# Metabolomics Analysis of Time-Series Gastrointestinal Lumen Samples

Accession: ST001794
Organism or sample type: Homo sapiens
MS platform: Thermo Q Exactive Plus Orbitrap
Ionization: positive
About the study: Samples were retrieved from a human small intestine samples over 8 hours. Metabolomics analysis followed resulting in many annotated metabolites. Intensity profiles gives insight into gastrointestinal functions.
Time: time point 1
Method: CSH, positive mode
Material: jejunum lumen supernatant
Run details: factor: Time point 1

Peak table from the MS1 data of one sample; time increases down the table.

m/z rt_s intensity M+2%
214.1490 397 6.8e5 -
149.0239 398 1.5e6 -
565.5688 400 9.1e5 -
288.9231 401 5.1e5 -
149.0239 405 1.4e6 -
141.0009 408 5.2e6 -
131.1630 408 7.8e5 -
139.1235 411 6.7e5 -
214.0340 413 7.2e5 -
554.4644 413 3.3e6 -
604.5688 413 8.3e5 -
576.5372 414 1.3e7 10
475.4162 414 4.4e6 6
575.5169 414 6.5e5 -
548.5057 414 5.6e7 8
553.4610 414 8.9e6 -
569.4351 414 4.5e6 11
632.6000 414 2.8e6 11
618.5843 414 2.0e6 11
149.0239 414 1.9e6 -
419.3533 414 1.6e6 3
531.4789 414 1.2e6 -
555.4677 414 6.6e5 -
137.1237 414 6.1e5 -
141.0009 416 5.4e6 -
141.0009 418 5.0e6 -
135.1020 418 5.9e5 -
214.0306 419 5.9e5 -
758.2248 421 7.5e5 65
565.5885 426 5.8e5 -
214.1499 428 6.3e5 -
214.0307 429 5.5e5 -
463.4500 432 7.4e5 -
131.1634 434 6.1e5 -
214.0328 437 7.2e5 -
214.1503 437 6.0e5 -
214.0858 438 2.5e6 -
149.0239 438 1.4e6 -
593.6002 442 5.4e5 9
149.0239 443 1.6e6 -
131.1629 443 8.8e5 -
214.1470 447 7.0e5 -
135.1020 452 6.4e5 -
214.0858 453 2.5e6 -
149.0239 453 1.5e6 -
214.0306 453 6.3e5 -
141.0009 454 5.3e6 -
149.0239 454 1.6e6 -
131.1633 455 7.1e5 -
131.1628 457 8.4e5 -
139.1235 457 6.9e5 -
214.0343 458 7.1e5 -
214.1446 458 5.4e5 -
619.5298 459 8.9e5 13
214.1475 460 7.4e5 -
149.0239 464 1.7e6 -
647.4613 464 1.5e6 11
135.1020 465 5.3e5 -
139.1235 468 7.1e5 -
214.1496 469 6.8e5 -
214.0858 469 3.0e6 -
635.4821 469 5.9e5 -
619.5083 470 3.2e6 11
614.5530 470 1.0e6 -
642.5852 470 8.8e5 14
370.3561 470 6.9e5 -
214.1459 471 7.0e5 -
369.3528 471 2.0e6 -
214.1496 472 6.7e5 -
141.0009 474 5.3e6 -
214.0353 474 6.6e5 -
214.0327 477 7.2e5 -
214.1448 477 5.5e5 -
135.1020 478 7.3e5 -
149.0239 481 1.7e6 -
141.0009 482 5.3e6 -
149.0239 486 1.7e6 -
214.0341 492 7.3e5 -
149.0239 493 1.6e6 -
131.1628 493 1.0e6 -
141.0009 493 5.2e6 -
158.0276 494 1.6e7 -
149.0238 498 1.6e6 -
141.0009 498 4.7e6 -
214.0362 498 5.4e5 -
131.1633 502 8.0e5 -
214.1480 502 7.1e5 -
214.0859 502 2.7e6 -
149.0239 502 1.7e6 -
214.1460 506 7.0e5 -
125.1078 506 5.3e5 -
135.1020 507 6.0e5 -
214.0318 511 6.9e5 -
214.1495 511 7.1e5 -
149.0239 512 1.8e6 -
214.0858 513 2.7e6 -
214.0330 516 7.0e5 -
149.0239 519 1.7e6 -
149.0239 521 1.6e6 -
214.0858 525 2.4e6 -
149.0239 526 1.8e6 -
135.1020 530 6.0e5 -
214.1494 530 6.3e5 -
131.1628 531 9.4e5 -
141.0009 532 5.3e6 -
149.0239 534 1.9e6 -
214.1464 534 7.1e5 -
131.1629 538 9.5e5 -
214.0858 539 2.5e6 -
214.0332 540 7.2e5 -
214.0352 548 6.7e5 -
214.1452 548 5.8e5 -
214.0303 551 5.8e5 -
149.0239 552 2.0e6 -
214.0332 558 6.9e5 -
149.0239 560 1.9e6 -
139.1235 560 7.9e5 -
141.0009 562 5.8e6 -
131.1628 562 1.1e6 -
214.1482 563 7.6e5 -
214.0859 564 2.8e6 -
149.0239 565 1.9e6 -
131.1629 566 1.0e6 -
214.0348 566 7.2e5 -
141.0009 568 5.2e6 -
139.1235 571 7.0e5 -
149.0239 572 2.1e6 -
214.1502 574 5.9e5 -
792.6557 574 6.6e5 24
776.6816 575 2.2e6 14
771.7262 575 1.6e6 17
214.0314 575 7.4e5 -
141.0009 575 5.4e6 -
131.1635 577 8.5e5 -
214.0859 580 3.2e6 -
214.0352 584 6.8e5 -
141.0009 587 5.7e6 -
413.2676 588 9.5e6 4
429.2416 588 1.3e6 -
803.5465 588 8.8e5 15
320.2572 588 7.1e5 -
149.0239 589 2.0e6 -
125.1078 593 5.9e5 -
214.1502 594 6.0e5 -
214.1470 598 7.3e5 -
125.1078 599 6.1e5 -
149.0239 600 2.2e6 -
141.0009 601 5.6e6 -
214.0858 603 3.1e6 -
149.0239 607 1.9e6 -
214.0336 607 7.8e5 -
214.1494 609 7.1e5 -
214.0307 612 6.0e5 -
141.0009 613 5.5e6 -
149.0239 616 2.1e6 -
149.0239 623 2.1e6 -
125.1078 624 5.6e5 -
214.1500 626 6.3e5 -
214.0303 627 6.6e5 -
214.1467 630 7.3e5 -
149.0238 633 2.1e6 -
125.1078 633 5.8e5 -
141.0009 634 5.1e6 -
141.0009 637 5.5e6 -
777.6398 637 3.5e6 -
214.0309 638 6.8e5 -
214.1489 639 7.3e5 -
149.0238 640 2.3e6 -
214.0858 642 2.9e6 -
141.0009 643 5.4e6 -
772.6842 644 2.3e6 16
369.3527 644 1.4e6 3
842.7633 644 1.1e6 21
800.7165 644 9.9e5 20
793.6135 644 9.8e5 -
856.7791 644 7.6e5 25
778.6431 644 2.0e6 -
214.1448 645 6.5e5 -
141.0009 651 5.5e6 -
131.1628 651 1.2e6 -
214.0339 651 7.8e5 -
214.1455 656 7.5e5 -
214.0305 659 6.3e5 -
141.0009 660 5.4e6 -
149.0239 661 2.4e6 -
214.0305 664 6.5e5 -
214.0361 668 5.5e5 -
135.1020 668 6.2e5 -
869.8362 669 1.5e7 19
874.7915 669 1.1e7 20
939.9148 669 3.6e6 24
897.8677 669 3.2e6 19
953.9307 669 2.8e6 24
149.0238 669 2.5e6 -
890.7653 669 1.7e6 23
868.8298 669 7.8e5 -
873.7851 669 6.2e5 -
925.8990 669 6.1e5 27
896.8499 669 5.6e5 -
214.1510 670 5.5e5 -
141.0009 670 5.7e6 -
214.1480 671 8.5e5 -
214.0858 671 3.2e6 -
214.1447 672 5.2e5 -
125.1078 676 6.4e5 -
149.0238 677 2.3e6 -
429.2416 678 9.5e5 -
141.0009 687 5.7e6 -
216.9234 687 7.1e5 -
149.0239 687 2.7e6 -
728.6425 687 1.4e6 -
1432.2881 687 7.4e5 -
368.3405 687 5.2e5 -
367.3371 689 1.7e6 -
722.6835 690 9.7e5 21
1433.2918 690 7.1e5 -
226.9522 690 2.7e6 -
149.0238 690 2.6e6 -
727.6388 690 2.2e6 -
472.9037 690 6.8e5 -
430.9152 691 1.2e6 -
362.9275 691 1.2e6 -
420.8864 691 5.9e5 -
131.1628 691 1.2e6 -
214.1454 692 7.1e5 -
158.9646 692 5.4e5 -
214.0339 693 8.1e5 -
214.0305 696 6.1e5 -
540.8913 700 6.2e5 -
608.8789 700 5.2e5 -
214.0317 704 8.4e5 -
149.0239 705 2.8e6 -
435.3232 705 8.2e5 -
214.1480 705 8.3e5 -
214.1449 708 5.9e5 -
149.0238 710 5.9e6 -
1076.0190 710 3.8e6 40
1414.3380 710 1.2e6 -
707.6729 710 9.3e5 -
754.7373 710 5.5e5 -
724.6989 710 1.1e8 15
391.2856 710 2.8e7 4
135.1172 710 1.2e6 -
159.1488 710 1.2e6 -
159.0373 710 1.0e6 -
219.2114 710 7.3e5 -
181.1764 710 7.1e5 -
369.3527 711 2.9e8 4
1431.3641 711 2.8e7 63
161.1329 711 2.6e6 -
147.1173 711 2.0e6 -
243.2116 711 2.0e6 -
175.1486 711 1.6e6 -
257.2271 711 1.4e6 -
181.1712 711 1.2e6 -
203.1800 711 8.9e5 -
287.2744 711 8.1e5 -
133.1016 711 7.6e5 -
189.1643 711 7.4e5 -
215.1800 711 7.0e5 -
247.2430 711 6.9e5 -
233.2273 711 6.8e5 -
259.2429 711 6.6e5 -
159.2603 711 6.6e5 -
229.1959 711 6.4e5 -
447.3483 711 6.0e5 -
273.2587 711 5.9e5 -
217.1956 711 5.3e5 -
386.3795 711 5.2e5 -
181.4221 711 5.8e5 -
752.7308 711 3.4e6 -
794.7775 711 1.5e6 20
808.7934 711 1.0e6 25
780.7617 711 6.8e5 -
751.7113 711 5.6e5 -
729.6541 712 9.9e6 13
1436.3162 712 3.4e6 59
150.0272 712 5.5e5 -
214.0342 712 8.1e5 -
141.0009 713 6.3e6 -
135.1020 714 6.1e5 -
214.1498 714 8.1e5 -
214.0309 715 7.3e5 -
141.0009 715 5.8e6 -
437.3470 715 1.3e6 -
125.1078 715 6.9e5 -
214.1455 717 7.8e5 -
125.1078 720 6.2e5 -
320.2572 720 5.7e5 -
413.2676 720 8.2e6 4
436.3435 720 4.3e6 -
435.3232 720 1.2e6 -
141.0009 723 5.7e6 -
369.3528 723 8.8e5 -
214.1060 725 6.8e5 -
149.0239 726 5.1e6 -
125.1078 726 8.7e5 -
214.0302 728 7.0e5 -
214.1507 729 6.7e5 -
141.0009 730 6.0e6 -
149.0239 730 5.4e6 -
464.3751 730 2.2e6 -
214.0301 731 6.9e5 -
141.0009 732 5.6e6 -
280.2645 735 1.4e6 -
158.0276 735 1.9e7 -
141.0009 735 6.0e6 -
188.0544 736 5.3e5 -
338.3429 736 9.2e5 -
282.2802 738 1.9e6 -
139.1235 739 1.1e6 -
214.1504 739 6.7e5 -
141.0009 740 5.9e6 -
279.1600 741 6.1e5 -
369.3529 743 1.8e7 4
1045.0096 743 7.3e6 29
1115.0883 743 2.5e6 33
1049.9648 743 2.3e6 32
1129.1037 743 1.5e6 40
1027.9826 743 1.3e6 41
659.6365 743 1.1e6 -
1073.0391 743 7.4e5 23
214.0327 744 9.0e5 -
141.0009 745 6.3e6 -
478.3908 746 2.3e7 6
492.4064 746 1.6e7 7
225.2100 746 1.3e6 -
216.9234 746 1.0e6 -
239.2256 746 7.3e5 -
383.3645 746 7.1e5 -
397.3802 746 6.2e5 -
301.1955 746 5.9e5 -
385.3804 746 5.5e5 -
296.2595 747 1.4e6 -
241.1743 747 5.8e5 -
214.0858 747 3.1e6 -
214.0810 749 1.5e6 -
214.1459 750 8.4e5 -
125.1078 753 1.0e6 -
228.1058 755 1.9e6 -
214.1501 755 7.7e5 -
465.3785 755 7.1e5 -
159.0116 755 2.7e6 -
352.8988 755 6.2e5 -
420.8863 757 8.3e5 -
139.1235 758 1.2e6 -
488.8741 758 6.3e5 -
131.1628 759 2.0e6 -
125.1078 760 9.8e5 -
211.1943 760 6.1e5 -
130.1595 761 2.5e7 -
178.1345 761 5.8e5 -
692.8369 761 5.3e5 33
226.9522 762 6.0e6 -
430.9152 762 3.5e6 -
362.9275 762 2.7e6 2
498.9029 762 2.5e6 -
702.8660 762 2.4e6 -
566.8906 762 2.3e6 -
634.8784 762 2.2e6 -
770.8537 762 2.1e6 -
838.8417 762 1.9e6 -
906.8293 762 1.2e6 -
974.8172 762 1.0e6 -
804.8480 762 8.5e5 -
736.8595 762 8.5e5 -
294.9399 762 8.2e5 -
1042.8053 762 7.1e5 -
429.2416 762 6.6e5 -
668.8726 762 6.2e5 -
217.1053 762 5.5e5 -
872.8360 762 5.3e5 -
236.0726 762 2.0e6 -
158.9646 762 1.0e6 -
186.0588 763 1.3e7 -
300.1458 763 1.0e6 17
242.1216 763 8.6e5 -
198.9573 763 6.8e5 -
488.9574 763 6.6e5 -
284.9944 763 6.2e5 -
128.9539 763 6.3e5 -
472.9038 764 6.3e5 -
540.8915 765 8.2e5 -
608.8790 765 7.4e5 -
214.0344 766 7.9e5 -
135.1020 768 5.2e5 -
141.0009 773 4.1e6 -
135.1020 775 5.4e5 -
